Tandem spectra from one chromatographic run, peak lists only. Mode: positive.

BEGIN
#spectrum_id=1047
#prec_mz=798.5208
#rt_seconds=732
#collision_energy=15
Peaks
447.2830:97;
608.1163:80;
628.4194:82;
764.6610:90;
770.1519:84;
786.1598:100;
787.1162:76;
787.5970:84;
787.7014:75;
798.5127:92
END

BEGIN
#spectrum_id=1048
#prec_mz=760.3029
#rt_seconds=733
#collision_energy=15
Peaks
86.0982:78;
236.8818:54;
308.1802:52;
540.8312:78;
577.8520:63;
617.3944:69;
628.8951:57;
638.1682:56;
758.4850:60;
758.6767:100
END

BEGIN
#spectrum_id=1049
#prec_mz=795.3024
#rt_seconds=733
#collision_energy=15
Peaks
440.2712:73;
492.0485:68;
528.7179:85;
583.3734:100;
770.2698:74;
778.0107:70;
782.2999:94;
784.9005:89;
785.2838:74;
788.4670:81
END

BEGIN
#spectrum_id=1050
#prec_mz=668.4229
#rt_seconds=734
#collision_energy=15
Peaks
89.0610:100;
421.4243:59;
475.2823:77;
477.8979:74;
596.3784:57;
603.6243:72;
644.3860:54;
656.1972:94;
658.2731:57;
659.2382:77
END

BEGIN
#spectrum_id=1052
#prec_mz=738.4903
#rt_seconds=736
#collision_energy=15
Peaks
89.0623:56;
695.9235:62;
699.2912:77;
709.2195:54;
710.7780:100;
711.2682:64;
715.5766:76;
718.5731:68;
729.5496:55;
731.2025:54
END

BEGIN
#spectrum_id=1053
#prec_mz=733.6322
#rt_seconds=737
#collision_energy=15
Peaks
89.0600:61;
529.1243:64;
587.7073:58;
627.3803:58;
651.7875:57;
682.2513:68;
712.6446:68;
725.1545:100;
733.6249:98;
733.6376:72
END

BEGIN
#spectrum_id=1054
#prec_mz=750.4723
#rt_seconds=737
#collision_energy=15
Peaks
89.0587:46;
580.7661:52;
636.8960:43;
639.2081:56;
715.7332:54;
724.5896:48;
725.7854:42;
728.9716:100;
738.6151:60;
744.4510:89
END

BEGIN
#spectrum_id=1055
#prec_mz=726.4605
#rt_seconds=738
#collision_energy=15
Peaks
133.0845:35;
373.2288:35;
446.7654:32;
460.9947:33;
527.1725:30;
538.3187:32;
607.3834:30;
637.1467:33;
724.9319:60;
726.4620:100
END

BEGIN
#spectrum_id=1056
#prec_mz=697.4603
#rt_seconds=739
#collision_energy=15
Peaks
264.9180:55;
460.7712:48;
500.0670:62;
522.5198:100;
543.0143:58;
545.0082:57;
566.6948:52;
639.3843:47;
650.4017:47;
694.6989:58
END

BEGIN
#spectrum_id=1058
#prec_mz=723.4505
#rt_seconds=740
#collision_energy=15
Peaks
267.8429:10;
534.3491:10;
591.3903:12;
643.7900:11;
686.9296:11;
690.3780:16;
694.4543:12;
710.5634:14;
721.4291:15;
723.4500:100
END

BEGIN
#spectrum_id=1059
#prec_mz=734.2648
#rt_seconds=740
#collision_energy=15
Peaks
177.1122:76;
307.1796:74;
636.1478:91;
693.9471:68;
708.7635:100;
714.1093:79;
720.6658:82;
721.2596:90;
723.2083:79;
730.1922:83
END

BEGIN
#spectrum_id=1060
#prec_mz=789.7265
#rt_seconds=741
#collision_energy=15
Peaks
609.3777:61;
749.4526:57;
761.4711:65;
762.8163:100;
764.8943:56;
768.4645:55;
772.8801:58;
778.8964:65;
780.3549:74;
788.1227:79
END

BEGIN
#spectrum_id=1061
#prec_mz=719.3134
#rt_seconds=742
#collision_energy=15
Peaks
553.3299:72;
559.3569:92;
626.7194:66;
641.4089:64;
657.9244:83;
681.7199:74;
693.0874:65;
698.0179:72;
699.4113:100;
704.4529:64
END

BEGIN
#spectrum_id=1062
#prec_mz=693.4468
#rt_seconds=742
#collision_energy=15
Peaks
519.3128:80;
573.8530:91;
574.3833:92;
599.3764:74;
617.0521:73;
665.8986:79;
682.8358:88;
689.7449:100;
691.0331:71;
691.9276:70
END

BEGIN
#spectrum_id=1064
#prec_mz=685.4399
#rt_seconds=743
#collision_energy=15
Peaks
89.0596:62;
581.5555:59;
621.3756:77;
630.9457:72;
634.8113:77;
653.0740:95;
656.4119:68;
671.2048:86;
673.4150:71;
677.5674:100
END

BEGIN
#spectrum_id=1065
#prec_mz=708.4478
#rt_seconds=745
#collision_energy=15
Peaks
177.1151:37;
506.3083:53;
519.9017:38;
581.3539:48;
596.7192:44;
648.4091:81;
675.4926:44;
699.3796:35;
704.6082:100;
708.4501:49
END

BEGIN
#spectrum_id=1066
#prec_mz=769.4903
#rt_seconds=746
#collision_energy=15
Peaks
184.0731:58;
264.1782:55;
424.3536:59;
578.3624:70;
624.0579:65;
693.4293:59;
761.9054:56;
762.4588:100;
767.8813:92;
769.4867:73
END

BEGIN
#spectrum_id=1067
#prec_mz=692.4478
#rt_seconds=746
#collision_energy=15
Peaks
402.9176:71;
469.2877:84;
544.5691:80;
598.4536:76;
600.3657:90;
602.0374:71;
647.8115:74;
674.6775:93;
679.4180:98;
688.2751:100
END

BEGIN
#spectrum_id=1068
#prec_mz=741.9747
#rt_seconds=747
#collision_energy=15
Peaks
227.1257:48;
412.9227:51;
524.3333:54;
536.8428:45;
567.0203:49;
567.9288:46;
616.7187:57;
636.6412:100;
651.3967:52;
673.6763:56
END

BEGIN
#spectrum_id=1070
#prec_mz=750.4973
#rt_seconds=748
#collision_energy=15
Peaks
472.6574:62;
505.8145:100;
521.9924:65;
618.3626:62;
672.9277:66;
680.0804:77;
729.7672:90;
735.1384:86;
739.7313:59;
745.6802:90
END

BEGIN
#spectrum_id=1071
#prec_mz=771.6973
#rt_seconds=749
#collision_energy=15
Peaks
512.7890:74;
545.3070:99;
722.4569:74;
735.8356:74;
740.2914:78;
742.9670:100;
744.8242:76;
747.4753:77;
747.9066:99;
758.6271:87
END

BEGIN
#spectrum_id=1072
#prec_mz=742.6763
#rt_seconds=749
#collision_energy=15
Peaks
177.1112:63;
264.8191:55;
526.7014:54;
536.3083:65;
548.9288:67;
584.9556:73;
607.0601:66;
631.9589:58;
719.4385:100;
740.8917:60
END

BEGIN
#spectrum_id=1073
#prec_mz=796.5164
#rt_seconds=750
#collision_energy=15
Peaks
328.2072:41;
567.5034:49;
657.3989:37;
686.9298:37;
757.2792:59;
767.1507:38;
782.3284:40;
786.3243:33;
790.1788:37;
796.5053:100
END

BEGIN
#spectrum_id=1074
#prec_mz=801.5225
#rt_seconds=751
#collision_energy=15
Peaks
483.2935:61;
509.5455:74;
513.7119:100;
533.6646:75;
535.2978:58;
635.9074:56;
725.1147:57;
768.8706:63;
787.6570:60;
800.0070:67
END

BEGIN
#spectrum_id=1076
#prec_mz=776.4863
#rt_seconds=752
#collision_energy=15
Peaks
673.4369:92;
725.6211:92;
734.5720:92;
740.1804:86;
757.7419:78;
764.0363:91;
764.9250:100;
771.7598:93;
774.0042:85;
776.4846:78
END

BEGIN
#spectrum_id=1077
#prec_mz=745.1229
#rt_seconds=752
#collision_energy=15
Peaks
404.9159:59;
552.8309:62;
600.0376:42;
609.6444:42;
619.5712:38;
623.9882:39;
655.0878:42;
692.4284:100;
732.0727:39;
738.8298:39
END

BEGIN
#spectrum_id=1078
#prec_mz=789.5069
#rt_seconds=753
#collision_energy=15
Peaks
89.0593:89;
503.4586:47;
589.8713:44;
616.3726:50;
635.9060:61;
735.4564:51;
767.6050:44;
783.0706:100;
784.3531:57;
789.5096:46
END

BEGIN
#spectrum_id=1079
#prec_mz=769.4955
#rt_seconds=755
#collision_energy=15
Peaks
436.4214:54;
515.6832:48;
640.6294:50;
688.3883:54;
688.4422:42;
704.1111:45;
749.2244:54;
755.0915:43;
760.6481:100;
769.4934:42
END

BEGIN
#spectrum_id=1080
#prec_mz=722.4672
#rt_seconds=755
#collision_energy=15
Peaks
497.4835:100;
539.3399:75;
541.1733:79;
605.1372:59;
610.1234:80;
619.7272:63;
650.0730:75;
665.1587:57;
672.4106:57;
708.4480:61
END

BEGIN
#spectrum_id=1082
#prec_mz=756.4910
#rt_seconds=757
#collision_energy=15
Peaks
297.9394:52;
633.1516:60;
697.2158:67;
697.3760:64;
697.6314:74;
699.9345:55;
707.5446:100;
719.4678:90;
723.4628:52;
746.3073:56
END

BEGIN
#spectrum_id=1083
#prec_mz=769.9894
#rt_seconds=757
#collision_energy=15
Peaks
373.9019:30;
554.3542:24;
685.8464:45;
702.4446:43;
718.2830:28;
723.4498:29;
763.1481:30;
763.6165:26;
768.4769:42;
769.9783:100
END

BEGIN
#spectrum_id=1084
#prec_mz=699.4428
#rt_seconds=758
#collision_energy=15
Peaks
89.0602:56;
283.8369:35;
430.5216:38;
511.3148:35;
514.3144:36;
527.6396:43;
534.3366:34;
541.8345:42;
611.3817:34;
699.4498:100
END

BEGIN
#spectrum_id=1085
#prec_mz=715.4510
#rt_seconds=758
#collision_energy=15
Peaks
541.8345:61;
607.9891:72;
611.9761:73;
652.4012:73;
658.4192:96;
666.4171:65;
676.2828:96;
691.7289:100;
711.0040:76;
712.2372:76
END

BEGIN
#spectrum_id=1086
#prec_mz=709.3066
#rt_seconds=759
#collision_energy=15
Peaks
399.8051:58;
469.5208:54;
528.1318:100;
529.6032:67;
556.3835:83;
643.3969:62;
652.2393:55;
672.7992:69;
692.0836:93;
699.2834:56
END

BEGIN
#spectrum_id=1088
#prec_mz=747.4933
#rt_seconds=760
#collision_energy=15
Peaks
89.0604:73;
133.0831:67;
429.2707:76;
445.7730:72;
508.8949:80;
589.5320:100;
621.3959:74;
644.9525:68;
721.2239:66;
731.6741:85
END

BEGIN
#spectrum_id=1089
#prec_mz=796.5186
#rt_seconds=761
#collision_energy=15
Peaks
89.0598:96;
637.6402:78;
658.2399:85;
659.4167:82;
723.4348:72;
739.5995:95;
740.0930:68;
759.3439:100;
766.7168:65;
770.3048:75
END

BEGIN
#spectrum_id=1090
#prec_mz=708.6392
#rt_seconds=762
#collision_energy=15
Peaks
89.0607:83;
410.0028:83;
483.8053:100;
498.8487:85;
504.5189:79;
670.7571:83;
682.4328:99;
698.2204:81;
706.4626:80;
708.6457:85
END

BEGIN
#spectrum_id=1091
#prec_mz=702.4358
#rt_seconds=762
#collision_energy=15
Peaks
251.3172:100;
354.2197:83;
416.2603:73;
526.8329:81;
595.3530:77;
617.3807:73;
638.5515:78;
656.4467:79;
692.0886:96;
697.4317:81
END

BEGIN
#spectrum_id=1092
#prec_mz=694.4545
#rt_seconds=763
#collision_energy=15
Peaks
199.0959:100;
368.4268:70;
470.4893:69;
555.5905:65;
563.3356:60;
577.1630:83;
638.8173:80;
682.0253:74;
682.4123:66;
684.5915:67
END

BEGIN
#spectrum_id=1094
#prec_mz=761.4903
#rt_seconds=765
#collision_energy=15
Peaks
615.7310:53;
626.6970:49;
735.0380:65;
739.4854:56;
741.6272:100;
742.5975:42;
748.0872:90;
752.8859:44;
759.7468:49;
761.4842:51
END

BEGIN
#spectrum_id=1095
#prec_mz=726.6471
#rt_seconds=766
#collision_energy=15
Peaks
89.0606:60;
103.0762:56;
133.0846:100;
425.2764:53;
636.6362:51;
688.4370:54;
695.7850:53;
709.3347:58;
715.5898:73;
719.7922:53
END

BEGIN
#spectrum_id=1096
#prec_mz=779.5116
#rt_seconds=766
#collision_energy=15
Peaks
89.0597:44;
184.0747:100;
491.1105:28;
535.4935:25;
569.9512:23;
573.0193:26;
726.8221:19;
738.6397:23;
770.2245:24;
772.1892:29
END

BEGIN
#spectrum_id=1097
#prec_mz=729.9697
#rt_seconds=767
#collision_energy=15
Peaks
410.2383:75;
519.8140:100;
549.5871:83;
560.3262:81;
582.7526:72;
622.3751:78;
624.1769:99;
658.4203:88;
674.0280:71;
705.4458:75
END

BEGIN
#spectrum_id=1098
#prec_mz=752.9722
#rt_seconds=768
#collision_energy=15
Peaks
350.2177:28;
464.7757:34;
498.3141:28;
733.6198:28;
736.7919:66;
738.4498:29;
741.8387:35;
742.7525:47;
745.9628:29;
752.9704:100
END

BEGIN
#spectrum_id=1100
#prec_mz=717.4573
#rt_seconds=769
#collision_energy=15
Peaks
89.0604:51;
417.2462:77;
538.8322:51;
606.3776:61;
617.9492:57;
619.0081:55;
658.5923:49;
700.1862:68;
702.3806:49;
717.4545:100
END

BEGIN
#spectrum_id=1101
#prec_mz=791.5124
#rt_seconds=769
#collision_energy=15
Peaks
402.9130:41;
512.7136:46;
611.9393:100;
739.8008:41;
741.8818:45;
755.4781:45;
774.3347:47;
775.7172:51;
781.8155:80;
791.5183:52
END

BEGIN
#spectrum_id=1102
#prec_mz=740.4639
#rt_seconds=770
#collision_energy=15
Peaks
510.5886:23;
592.6042:26;
664.1742:22;
670.6560:26;
686.6087:28;
716.7007:32;
717.5770:38;
728.8014:24;
732.3555:22;
740.4586:100
END

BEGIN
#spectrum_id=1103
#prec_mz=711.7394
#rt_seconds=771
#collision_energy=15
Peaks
381.7165:54;
514.0906:54;
595.7283:56;
620.7798:97;
621.3821:57;
625.6379:100;
640.8810:66;
655.1805:55;
696.8372:50;
706.9611:50
END

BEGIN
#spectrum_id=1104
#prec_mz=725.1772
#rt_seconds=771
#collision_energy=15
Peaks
453.2653:54;
470.0856:64;
470.9531:59;
510.3073:56;
587.3747:55;
603.3664:61;
614.3679:61;
630.3914:100;
714.0573:64;
717.1654:68
END

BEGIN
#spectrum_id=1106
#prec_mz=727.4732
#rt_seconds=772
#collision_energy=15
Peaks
89.0605:68;
627.8868:68;
642.0900:100;
667.4170:66;
669.1965:80;
674.0876:70;
695.4412:69;
703.1155:71;
714.0981:69;
717.9618:74
END

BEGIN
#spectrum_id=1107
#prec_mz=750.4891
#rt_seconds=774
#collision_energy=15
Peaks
259.1696:82;
555.5729:92;
577.8599:99;
585.1064:82;
588.8609:90;
600.1712:100;
662.1575:93;
676.7543:84;
695.4261:89;
738.9476:98
END

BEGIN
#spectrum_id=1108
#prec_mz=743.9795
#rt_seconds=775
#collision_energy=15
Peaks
374.7272:78;
410.4952:71;
523.3051:50;
528.6979:51;
570.1701:55;
612.7882:100;
619.5984:49;
698.1884:52;
713.8092:50;
718.6199:61
END

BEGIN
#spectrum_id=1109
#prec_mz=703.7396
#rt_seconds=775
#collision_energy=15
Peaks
89.0598:100;
345.1900:66;
502.3021:62;
530.3173:62;
541.4998:75;
572.5483:67;
618.0135:62;
623.5569:83;
672.0740:82;
686.4200:77
END

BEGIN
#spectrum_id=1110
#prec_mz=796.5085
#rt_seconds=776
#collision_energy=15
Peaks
423.9516:38;
475.2847:33;
518.8097:48;
632.6436:30;
713.0298:35;
723.6876:34;
728.1213:28;
761.2235:28;
767.2232:37;
796.5098:100
END

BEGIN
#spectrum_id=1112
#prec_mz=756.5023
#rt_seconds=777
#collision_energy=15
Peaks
184.0732:100;
475.6917:64;
706.9267:54;
718.6234:48;
724.4556:66;
735.3613:47;
736.6375:58;
739.1324:49;
742.3454:48;
749.6539:83
END

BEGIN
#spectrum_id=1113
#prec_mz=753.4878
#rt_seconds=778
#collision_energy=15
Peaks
291.8665:29;
407.9234:33;
496.8010:38;
516.1125:32;
599.3646:36;
727.7191:29;
742.9783:39;
745.3637:28;
750.7076:32;
753.4805:100
END

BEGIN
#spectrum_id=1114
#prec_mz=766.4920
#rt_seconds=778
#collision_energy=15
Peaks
89.0597:49;
306.7798:59;
534.3156:48;
611.0029:100;
615.6229:62;
696.4259:50;
735.8583:55;
760.6329:65;
764.2709:52;
766.4958:83
END

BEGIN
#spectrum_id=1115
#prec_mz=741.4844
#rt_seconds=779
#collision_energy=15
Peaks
561.3207:65;
633.8922:68;
662.4067:70;
687.0720:84;
687.4138:79;
713.4835:87;
717.7861:65;
718.9402:70;
723.3499:100;
731.9575:74
END

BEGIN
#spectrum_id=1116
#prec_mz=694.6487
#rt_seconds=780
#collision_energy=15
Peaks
474.8889:100;
505.0705:58;
564.8369:69;
582.9994:88;
605.7511:64;
633.1967:77;
637.3806:62;
676.1851:72;
686.0944:66;
688.1771:60
END

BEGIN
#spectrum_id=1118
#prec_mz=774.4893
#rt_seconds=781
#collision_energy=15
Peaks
543.0105:75;
643.0428:66;
675.7413:61;
715.9265:65;
743.4814:62;
745.4471:100;
752.3194:59;
758.8343:82;
764.1340:71;
764.9849:58
END

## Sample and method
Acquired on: Waters SYNAPT G2-S
